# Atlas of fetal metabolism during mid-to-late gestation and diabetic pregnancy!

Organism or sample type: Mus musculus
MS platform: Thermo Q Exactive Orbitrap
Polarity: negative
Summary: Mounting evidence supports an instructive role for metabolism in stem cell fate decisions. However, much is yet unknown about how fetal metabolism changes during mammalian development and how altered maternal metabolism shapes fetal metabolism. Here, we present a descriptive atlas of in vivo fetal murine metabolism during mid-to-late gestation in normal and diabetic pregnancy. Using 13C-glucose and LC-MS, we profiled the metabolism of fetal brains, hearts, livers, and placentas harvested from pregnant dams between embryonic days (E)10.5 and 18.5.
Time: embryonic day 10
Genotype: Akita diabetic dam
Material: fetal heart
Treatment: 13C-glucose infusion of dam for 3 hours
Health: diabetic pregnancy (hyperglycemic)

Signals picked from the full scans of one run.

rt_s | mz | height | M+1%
726 | 205.0860 | 1.4e4 | -
726 | 301.0650 | 1.3e4 | -
726 | 145.0913 | 1.2e4 | -
729 | 183.0303 | 6.3e4 | -
729 | 117.9276 | 4.5e4 | -
729 | 184.9333 | 4.4e4 | -
729 | 241.0101 | 2.8e4 | -
729 | 192.9109 | 1.9e4 | -
729 | 349.0310 | 1.6e4 | -
729 | 440.8720 | 1.3e4 | -
729 | 139.9743 | 1.3e4 | -
729 | 367.0420 | 1.2e4 | -
733 | 140.9819 | 3.7e5 | 5
733 | 182.9395 | 4.6e4 | -
733 | 184.9520 | 3.2e4 | -
733 | 260.9101 | 3.1e4 | -
733 | 114.9330 | 1.8e4 | -
733 | 184.9371 | 1.4e4 | -
736 | 182.9883 | 1.1e5 | -
736 | 200.9427 | 4.3e4 | -
736 | 175.0240 | 2.7e4 | -
736 | 204.0045 | 2.5e4 | -
736 | 207.0042 | 1.8e4 | -
736 | 118.9258 | 1.2e4 | -
739 | 198.9537 | 2.6e5 | -
739 | 210.0039 | 2.1e5 | 9
739 | 166.0137 | 5.8e4 | -
739 | 160.9687 | 3.9e4 | -
739 | 122.0236 | 2.6e4 | -
739 | 210.9915 | 2.3e4 | -
739 | 324.9099 | 1.7e4 | -
739 | 171.0768 | 1.6e4 | -
739 | 216.9646 | 1.6e4 | -
739 | 225.0078 | 1.6e4 | -
739 | 244.9503 | 1.4e4 | -
743 | 380.9056 | 3.4e4 | -
743 | 131.9928 | 3.2e4 | -
743 | 184.8934 | 2.3e4 | -
743 | 185.0084 | 1.4e4 | -
743 | 316.8901 | 1.2e4 | -
746 | 320.0622 | 2.4e5 | 15
746 | 198.9879 | 1.3e5 | -
746 | 164.9831 | 9.5e4 | -
746 | 138.9865 | 6.7e4 | -
746 | 302.0518 | 5.0e4 | -
746 | 302.9282 | 3.6e4 | -
746 | 342.0442 | 3.0e4 | -
746 | 341.1918 | 1.8e4 | -
746 | 94.9688 | 1.7e4 | -
746 | 424.9125 | 1.4e4 | -
746 | 176.0097 | 1.4e4 | -
746 | 304.9176 | 1.1e4 | -
750 | 183.9880 | 2.9e5 | 8
750 | 182.9366 | 1.3e5 | -
750 | 234.0042 | 7.4e4 | -
750 | 225.9990 | 6.1e4 | -
750 | 163.9867 | 4.5e4 | -
750 | 199.9532 | 3.1e4 | -
750 | 104.9989 | 2.8e4 | -
750 | 301.9317 | 1.8e4 | -
750 | 143.9146 | 1.6e4 | -
750 | 206.0092 | 1.3e4 | -
750 | 205.9702 | 1.1e4 | -
753 | 131.0815 | 1.6e5 | -
753 | 271.0815 | 6.7e4 | -
753 | 235.0786 | 5.6e4 | -
753 | 229.0616 | 5.6e4 | -
753 | 242.9611 | 5.3e4 | -
753 | 369.1978 | 5.1e4 | -
753 | 347.2160 | 4.3e4 | -
753 | 174.1010 | 3.6e4 | -
753 | 384.1922 | 3.2e4 | -
753 | 373.0659 | 3.1e4 | -
753 | 211.0597 | 2.3e4 | -
753 | 451.0434 | 2.2e4 | -
753 | 315.0450 | 2.2e4 | -
753 | 190.0137 | 2.0e4 | -
753 | 253.0766 | 1.9e4 | -
753 | 355.0554 | 1.8e4 | -
753 | 455.0148 | 1.8e4 | -
753 | 204.9758 | 1.3e4 | -
753 | 395.0477 | 1.2e4 | -
756 | 195.0857 | 2.8e5 | 6
756 | 252.0149 | 7.3e4 | -
756 | 293.0634 | 6.0e4 | -
756 | 213.0839 | 3.8e4 | -
756 | 178.0590 | 3.7e4 | -
756 | 279.0689 | 3.4e4 | -
756 | 241.9650 | 3.0e4 | -
756 | 257.0867 | 3.0e4 | -
756 | 173.1285 | 2.6e4 | -
756 | 301.0507 | 2.4e4 | -
756 | 295.0336 | 2.4e4 | -
756 | 233.0301 | 2.0e4 | -
756 | 200.9503 | 1.8e4 | -
756 | 156.0770 | 1.8e4 | -
756 | 362.1480 | 1.6e4 | -
756 | 377.0373 | 1.6e4 | -
756 | 346.9352 | 1.5e4 | -
756 | 173.1098 | 1.4e4 | -
756 | 391.1799 | 1.3e4 | -
756 | 223.9947 | 1.2e4 | -
759 | 182.9342 | 9.2e4 | -
759 | 264.9433 | 2.9e4 | -
759 | 335.0259 | 1.2e4 | -
763 | 183.0286 | 8.7e4 | -
763 | 185.0274 | 2.9e4 | -
763 | 316.9114 | 1.6e4 | -
763 | 253.0102 | 1.4e4 | -
763 | 159.9722 | 1.2e4 | -
763 | 222.9247 | 1.2e4 | -
763 | 178.9667 | 1.2e4 | -
766 | 278.9280 | 1.8e4 | -
766 | 239.0194 | 1.1e4 | -
770 | 186.9648 | 3.0e4 | -
770 | 137.9902 | 1.9e4 | -
770 | 167.0092 | 1.2e4 | -
770 | 210.9990 | 1.2e4 | -
773 | 187.1194 | 1.4e5 | 7
773 | 263.9473 | 1.5e4 | -
777 | 275.9353 | 3.4e4 | -
777 | 188.9937 | 3.2e4 | -
777 | 184.9347 | 2.9e4 | -
777 | 277.9313 | 2.5e4 | -
777 | 184.9259 | 1.6e4 | -
777 | 314.8786 | 1.3e4 | -
777 | 279.9067 | 1.1e4 | -
780 | 276.9318 | 1.3e5 | -
780 | 197.9573 | 6.9e4 | -
780 | 297.9171 | 3.4e4 | -
780 | 182.0090 | 2.9e4 | -
780 | 209.1012 | 1.9e4 | -
780 | 379.9091 | 1.6e4 | -
780 | 236.9098 | 1.4e4 | -
784 | 258.9210 | 1.4e5 | -
784 | 220.9358 | 1.3e5 | -
784 | 298.9135 | 1.2e5 | 19
784 | 225.0038 | 5.1e4 | -
784 | 257.9248 | 4.0e4 | -
784 | 219.9395 | 3.9e4 | -
784 | 221.9357 | 1.7e4 | -
784 | 400.8615 | 1.6e4 | -
784 | 260.9178 | 1.6e4 | -
784 | 402.8871 | 1.6e4 | -
784 | 182.9253 | 1.5e4 | -
784 | 178.9026 | 1.5e4 | -
788 | 196.9755 | 1.3e5 | -
788 | 320.8958 | 5.3e4 | -
788 | 336.8984 | 4.8e4 | 25
788 | 300.9027 | 2.8e4 | -
791 | 112.9362 | 8.6e4 | -
791 | 317.8741 | 2.3e4 | -
791 | 171.9700 | 2.0e4 | -
791 | 354.8703 | 1.1e4 | -
795 | 209.0088 | 3.2e4 | -
795 | 335.9021 | 1.6e4 | -
798 | 280.9038 | 3.6e4 | -
798 | 410.0420 | 1.3e4 | -
802 | 260.9291 | 3.9e4 | -
802 | 259.9207 | 2.4e4 | -
806 | 256.9447 | 1.5e4 | -
806 | 276.9441 | 1.3e4 | -
809 | 183.0306 | 6.2e4 | -
809 | 319.8992 | 1.7e4 | -
813 | 123.9454 | 3.7e4 | -
820 | 160.9983 | 1.5e4 | -
820 | 398.8725 | 1.4e4 | -
820 | 152.9703 | 1.4e4 | -
820 | 321.8952 | 1.1e4 | -
824 | 225.0037 | 1.0e5 | -
824 | 158.9751 | 2.5e4 | -
824 | 358.8800 | 2.1e4 | -
824 | 168.9479 | 1.5e4 | -
827 | 94.9918 | 2.1e5 | -
827 | 182.9315 | 5.9e4 | -
827 | 241.9941 | 4.1e4 | -
831 | 182.9823 | 1.7e4 | -
835 | 118.9411 | 6.6e4 | -
835 | 74.9926 | 6.1e4 | -
835 | 156.0658 | 1.5e4 | -
835 | 240.8959 | 1.4e4 | -
835 | 218.9714 | 1.3e4 | -
835 | 146.9200 | 1.3e4 | -
835 | 214.9391 | 1.2e4 | -
838 | 260.8738 | 1.5e5 | -
838 | 183.0280 | 7.7e4 | -
838 | 282.8557 | 5.6e4 | -
838 | 78.9578 | 5.2e4 | -
838 | 184.9372 | 1.9e4 | -
838 | 300.8535 | 1.8e4 | -
838 | 132.9832 | 1.8e4 | -
838 | 342.8650 | 1.7e4 | -
838 | 276.8476 | 1.7e4 | 51
838 | 278.8716 | 1.4e4 | -
838 | 198.9664 | 1.4e4 | -
838 | 471.9616 | 1.4e4 | -
838 | 316.8313 | 1.3e4 | -
838 | 280.8604 | 1.2e4 | -
842 | 252.9990 | 1.4e5 | -
842 | 182.8985 | 9.6e4 | -
